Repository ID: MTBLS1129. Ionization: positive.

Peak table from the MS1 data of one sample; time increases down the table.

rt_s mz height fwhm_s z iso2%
116 385.344 4.0e3 3 1 -
117 147.034 4.0e3 10 - -
117 309.507 3.8e3 1 - -
117 593.300 1.5e4 2 1 6
117 216.194 1.1e4 2 - -
117 386.688 7.7e3 2 - -
117 364.707 7.3e3 2 - -
117 356.190 6.3e3 2 - -
117 474.581 3.7e3 2 - -
118 355.938 8.2e3 2 2 -
118 488.234 2.5e4 2 1 -
118 236.999 5.2e3 9 - -
118 240.099 5.1e3 3 - -
118 347.211 4.2e3 2 - -
118 574.128 1.6e4 2 1 -
118 126.989 5.0e3 3 - -
118 346.965 4.9e3 2 2 -
118 315.546 3.7e3 2 - -
119 305.086 1.4e4 2 - -
119 253.580 3.8e3 3 - -
119 282.122 7.2e3 2 - -
119 408.221 5.6e3 2 2 -
119 377.140 4.5e3 1 - -
119 425.165 4.2e3 2 1 -
119 282.119 6.4e3 2 - -
119 327.051 4.8e3 2 - -
120 118.122 7.5e3 22 - -
120 167.549 4.5e3 44 - -
120 821.885 3.6e3 2 - -
120 185.022 8.1e3 6 - -
120 295.150 6.9e3 1 - -
120 126.993 4.9e3 4 - -
120 220.023 4.1e3 7 - -
120 364.874 2.3e4 2 3 -
120 317.144 1.3e4 2 - -
121 70.012 6.2e3 90 - -
121 546.805 3.9e3 2 2 -
121 198.938 1.8e4 1 - -
121 188.918 1.6e4 1 - -
121 350.830 1.0e4 3 - -
121 100.110 9.6e3 1 - -
121 77.037 9.3e3 1 - -
121 273.951 1.2e4 3 - -
121 290.945 7.5e3 33 - -
121 239.966 6.6e3 5 - -
121 368.142 4.1e3 3 - -
122 302.121 6.5e3 2 - -
122 218.974 5.7e3 33 - -
122 407.689 2.6e4 2 1 -
122 427.222 7.7e3 2 - -
122 315.677 7.5e3 2 1 -
122 342.059 7.4e3 2 - -
122 426.661 9.0e3 2 - -
122 348.100 6.3e3 2 - -
123 154.989 6.8e3 176 - -
123 316.177 5.1e3 2 2 -
123 195.963 3.7e3 8 - -
123 247.128 7.2e3 2 - -
123 472.239 4.8e3 2 - -
123 126.989 5.3e3 4 - -
124 218.151 7.3e3 9 - -
124 446.903 4.0e3 2 3 -
124 273.955 1.1e4 9 - -
124 295.127 9.1e3 2 - -
124 276.177 9.0e3 2 - -
124 165.048 7.3e3 3 - -
124 468.742 1.1e4 2 2 -
124 165.044 7.9e3 2 - -
124 257.975 7.3e3 9 - -
124 479.733 6.7e3 2 2 -
124 457.753 5.6e3 1 - -
125 360.205 6.2e3 3 - -
125 169.045 5.5e3 121 - -
125 145.003 3.6e3 3 - -
125 126.993 5.6e3 2 - -
125 405.159 1.0e4 1 - -
125 417.715 8.8e3 2 2 -
125 340.070 4.4e3 2 - -
126 172.309 6.0e3 2 - -
126 331.134 5.0e3 2 - -
126 181.070 4.8e3 2 - -
126 383.026 3.9e3 3 - -
127 220.117 2.4e4 1 - -
127 233.077 9.2e3 2 - -
127 117.039 4.7e3 2 - -
127 195.123 1.1e4 2 - -
127 167.547 4.1e3 12 - -
127 393.227 6.2e3 3 2 -
127 236.999 4.7e3 5 - -
128 262.130 2.6e4 2 - -
128 425.124 7.0e3 4 - -
128 334.112 6.7e3 2 - -
128 189.123 4.7e3 3 - -
128 180.088 4.4e3 2 - -
128 406.094 4.1e3 2 - -
128 258.097 1.4e4 2 - -
128 187.060 3.9e3 2 - -
129 307.501 3.8e3 2 - -
129 521.268 2.2e4 2 2 -
129 128.019 1.8e4 108 - -
129 360.499 1.2e4 2 3 -
129 201.123 9.7e3 3 - -
129 344.684 8.8e3 2 2 -
129 229.118 6.8e3 2 - -
129 540.244 5.5e3 2 2 -
129 407.717 5.1e3 2 - -
129 461.752 3.7e3 2 - -
129 533.256 6.7e3 2 - -
129 286.106 5.6e3 2 - -
129 363.188 3.7e3 2 - -
130 218.148 7.0e3 3 - -
130 257.975 6.9e3 9 - -
130 232.924 6.2e3 3 - -
130 187.056 3.7e3 44 - -
131 406.228 9.0e3 2 - -
131 296.173 7.7e3 2 - -
131 243.133 4.9e3 3 - -
131 361.169 1.6e4 1 - -
131 430.697 7.4e3 1 2 -
131 406.569 6.0e3 2 - -
131 249.159 5.0e3 2 - -
131 302.121 1.6e4 2 1 -
131 145.064 9.8e3 2 - -
131 190.087 6.1e3 2 - -
131 408.880 5.2e3 2 - -
131 115.053 3.8e3 2 - -
132 225.121 6.9e3 3 - -
132 249.155 4.9e3 3 - -
132 207.109 1.6e4 2 - -
132 384.554 3.7e3 2 3 -
132 342.180 4.9e3 2 - -
132 341.780 9.4e3 2 - -
132 426.971 9.3e3 2 2 -
132 278.495 8.8e3 2 - -
132 341.978 7.8e3 2 - -
132 427.225 7.5e3 2 - -
132 516.764 5.1e3 2 - -
132 395.180 4.6e3 1 1 -
133 208.942 3.9e3 23 - -
133 262.130 9.5e3 3 - -
133 236.073 6.5e3 4 - -
133 324.052 4.8e3 2 - -
133 413.704 4.2e3 2 - -
133 417.244 1.9e4 1 1 -
133 446.260 1.1e4 2 1 -
133 593.327 9.1e3 2 1 -
133 316.142 8.0e3 1 - -
134 273.955 9.2e3 20 - -
134 517.262 7.3e3 3 - -
134 384.187 5.2e3 2 2 -
135 314.232 4.8e3 2 - -
135 420.254 7.2e3 2 - -
135 129.979 5.3e3 32 - -
135 185.022 8.9e3 54 - -
135 586.334 5.0e3 2 2 -
136 142.976 2.9e4 24 - -
136 391.227 2.8e4 2 3 -
136 270.191 8.5e3 2 - -
136 273.951 8.3e3 4 - -
136 480.259 3.9e3 2 2 -
136 229.152 1.4e4 3 - -
137 313.083 7.2e3 2 - -
137 181.072 2.7e4 2 1 -
137 379.710 7.6e3 2 2 -
137 353.023 5.6e3 2 - -
137 190.030 5.2e3 2 - -
137 165.045 7.6e3 33 - -
138 460.275 5.5e3 2 - -
138 176.554 4.9e3 159 - -
138 298.095 2.4e4 3 1 -
138 239.149 2.2e4 2 - -
138 392.708 2.1e4 2 2 -
138 392.959 1.8e4 2 - -
138 314.568 9.7e3 2 - -
138 136.061 8.9e3 3 - -
138 523.603 7.4e3 2 3 -
138 314.767 4.6e3 2 - -
138 402.195 4.4e3 2 - -
138 402.444 4.0e3 2 - -
138 353.214 3.7e3 4 - -
138 255.945 1.3e4 6 - -
138 314.372 1.2e4 2 - -
138 277.103 8.1e3 2 - -
138 345.151 1.7e4 2 - -
138 255.942 1.3e4 15 - -
138 257.975 6.3e3 6 - -
138 126.989 5.8e3 8 - -
139 519.782 5.4e3 2 - -
139 346.858 1.9e4 2 3 -
139 405.196 1.1e4 2 - -
139 472.239 1.0e4 2 1 -
139 569.317 4.5e3 2 - -
139 551.562 4.2e3 2 - -
140 346.221 1.8e4 2 - -
140 229.155 1.2e4 4 - -
140 302.194 4.9e3 5 - -
140 276.177 4.3e3 2 - -
140 115.054 2.6e4 2 1 -
140 289.049 2.4e4 2 - -
140 142.065 1.8e4 2 - -
140 130.064 1.7e4 2 1 -
140 227.078 1.6e4 2 - -
140 145.084 1.3e4 2 - -
140 243.044 1.1e4 1 - -
140 306.038 1.0e4 2 - -
140 447.132 6.1e3 2 - -
140 341.011 4.9e3 2 - -
140 302.082 4.8e3 2 - -
140 117.057 3.0e4 2 - -
140 132.080 2.9e4 2 - -
140 160.076 8.4e3 2 - -
140 372.999 7.5e3 2 - -
140 622.078 5.7e3 3 - -
140 91.054 5.5e3 2 - -
140 438.920 4.7e3 2 - -
140 497.862 4.0e3 2 - -
141 148.075 7.6e3 3 - -
141 438.591 5.1e3 2 - -
141 498.064 4.3e3 3 - -
141 590.314 9.9e3 3 2 -
141 590.059 6.4e3 2 2 -
141 654.338 4.2e3 3 - -
141 472.652 3.8e3 2 - -
141 472.249 3.6e3 2 - -
142 566.899 9.4e3 3 - -
142 640.091 8.9e3 3 2 -
142 567.094 6.9e3 3 - -
142 708.112 5.8e3 2 2 -
142 566.685 5.4e3 2 - -
142 512.070 4.4e3 3 - -
142 416.246 3.9e3 2 2 -
142 708.362 8.1e3 3 2 -
142 566.890 7.4e3 3 - -
142 639.837 6.5e3 2 2 -
142 461.002 4.8e3 2 - -
142 512.473 4.6e3 2 - -
142 405.601 8.9e3 2 2 -
142 378.639 7.6e3 2 1 -
142 367.652 7.0e3 2 2 -
142 512.275 5.8e3 3 - -
142 605.254 4.1e3 2 - -
143 257.112 1.2e4 2 - -
143 441.330 1.1e4 2 - -
143 577.262 9.8e3 2 - -
143 221.169 8.8e3 2 - -
143 297.669 5.8e3 4 - -
143 281.113 1.4e4 2 - -
143 444.233 1.3e4 2 2 -
143 393.701 5.8e3 2 - -
144 437.260 1.8e4 2 2 -
144 692.042 4.8e3 2 3 -
144 459.244 4.2e3 2 - -
144 618.815 3.8e3 2 - -
144 493.261 3.7e3 1 - -
144 255.945 1.4e4 8 - -
144 215.092 6.9e3 37 - -
144 346.222 6.7e3 2 - -
145 218.151 8.0e3 20 1 -
145 360.687 5.4e3 2 - -
145 590.305 4.3e3 3 - -
145 261.143 1.6e4 2 - -
145 329.693 9.1e3 3 - -
145 442.890 1.0e4 2 3 -
145 676.334 7.2e3 2 2 -
145 676.087 6.3e3 3 2 -
145 218.974 5.5e3 12 - -
145 547.955 4.1e3 2 - -
145 104.008 3.7e3 33 - -
146 239.966 7.2e3 15 - -
146 676.584 6.1e3 3 - -
146 718.302 5.8e3 2 1 -
146 378.630 5.8e3 2 - -
146 558.289 5.3e3 3 - -
146 558.043 4.7e3 3 2 -
146 449.220 1.1e4 1 - -
146 505.278 1.1e4 3 3 -
146 408.233 5.3e3 2 - -
146 608.063 5.0e3 3 - -
146 607.815 4.4e3 2 2 -
146 389.203 3.9e3 2 - -
146 321.129 1.0e4 2 - -
146 446.218 5.2e3 2 - -
147 155.153 1.8e4 2 - -
147 686.315 1.3e4 1 - -
147 362.634 9.5e3 2 2 -
147 571.302 4.5e3 3 3 -
147 687.310 4.2e3 4 - -
147 290.941 6.6e3 3 - -
147 236.999 5.8e3 8 - -
148 347.481 5.2e3 2 3 -
148 501.746 1.4e4 2 2 -
148 168.024 4.6e3 41 - -
148 458.225 3.7e3 3 - -
148 506.518 9.0e3 2 2 -
148 272.933 8.6e3 15 - -
148 437.728 7.1e3 2 - -
148 341.115 5.5e3 2 - -
148 359.170 3.8e3 2 - -
149 506.268 1.0e4 2 2 -
149 587.267 7.2e3 2 - -
149 319.133 5.9e3 2 - -
149 313.112 8.5e3 2 2 -
149 301.119 6.7e3 3 - -
149 218.977 5.0e3 7 - -
149 405.422 3.7e3 2 - -
149 384.772 9.6e3 2 2 -
149 493.744 4.7e3 3 2 -
150 174.021 1.5e4 2 - -
150 520.243 9.6e3 3 3 -
150 760.882 7.6e3 3 2 -
150 147.035 4.8e3 18 - -
150 492.013 6.5e3 2 2 -
150 344.182 4.1e3 2 - -
150 416.898 4.0e3 2 3 -
151 492.263 7.5e3 3 - -
151 126.992 5.8e3 7 - -
151 316.052 2.8e4 1 - -
151 188.917 1.5e4 2 - -
151 120.079 1.1e4 1 - -
151 100.110 8.4e3 2 - -
151 77.037 6.1e3 2 - -
151 229.139 3.7e3 4 - -
151 167.012 2.1e4 119 - -
151 585.375 1.6e4 2 - -
151 255.942 1.4e4 5 - -
151 257.975 6.8e3 21 - -
151 293.189 6.0e3 2 - -
151 126.102 5.1e3 118 - -
151 129.979 5.0e3 234 - -
151 364.187 4.1e3 3 - -
152 236.070 5.6e3 26 - -
152 236.995 5.0e3 5 - -
152 392.678 4.6e3 2 - -
152 510.585 2.9e4 2 3 -
152 493.248 7.5e3 2 - -
152 146.059 6.6e3 2 - -
152 523.230 4.7e3 1 3 -
152 195.086 1.2e4 2 - -
152 360.190 5.3e3 2 - -
152 268.160 5.3e3 2 - -
152 521.267 5.0e3 2 - -
153 594.802 1.1e4 2 2 -
153 551.281 8.1e3 2 2 -
153 409.519 7.1e3 1 - -
153 820.906 4.1e3 3 1 -
153 208.946 3.7e3 4 - -
153 273.951 7.4e3 3 - -
153 290.945 6.8e3 92 - -
153 167.549 5.4e3 107 - -
153 130.158 5.1e3 7 - -
153 560.255 4.5e3 2 3 -
153 365.156 1.3e4 2 1 12
154 335.642 5.7e3 3 - -
154 481.220 5.2e3 2 1 -
154 218.974 5.2e3 6 - -
154 519.248 4.1e3 2 2 -
154 547.762 1.7e4 2 2 -
154 272.936 8.3e3 3 - -
154 378.161 7.2e3 2 3 -
155 255.945 1.4e4 7 - -
155 491.755 8.7e3 2 - -
155 126.992 6.2e3 10 - -
155 358.197 1.9e4 2 - -
155 472.287 4.0e3 3 2 -
155 89.507 3.8e3 120 - -
155 246.167 6.2e3 2 - -
156 583.277 1.5e4 2 2 -
156 218.151 8.0e3 16 - -
156 613.317 3.9e3 2 - -
156 475.207 1.2e4 2 2 -
156 139.017 1.0e4 122 - -
156 363.160 5.7e3 2 - -
156 401.835 5.7e3 2 3 -
156 612.311 5.2e3 2 - -
156 710.084 1.4e4 2 - -
156 709.936 1.4e4 3 - -
156 545.290 1.2e4 2 1 -
156 709.795 1.2e4 2 - -
156 828.095 9.5e3 2 3 -
156 317.474 7.8e3 2 3 -
156 827.920 7.4e3 3 3 -
156 467.221 5.3e3 2 - -
156 709.655 4.0e3 3 - -
156 621.573 3.7e3 3 - -
156 710.225 9.8e3 3 - -
156 710.367 6.8e3 2 - -
156 671.065 6.1e3 3 - -
156 670.923 6.0e3 2 - -
156 782.576 5.0e3 2 - -
156 670.780 5.0e3 2 - -
156 671.774 4.1e3 3 1 -
156 621.323 4.0e3 3 - -
156 679.074 4.0e3 2 - -
156 782.414 3.8e3 1 3 -
157 448.192 1.3e4 3 3 -
157 292.121 4.7e3 2 - -
157 536.268 4.0e3 3 2 -
157 782.586 3.7e3 3 - -
157 537.271 5.6e3 2 - -
157 177.137 4.3e3 6 - -
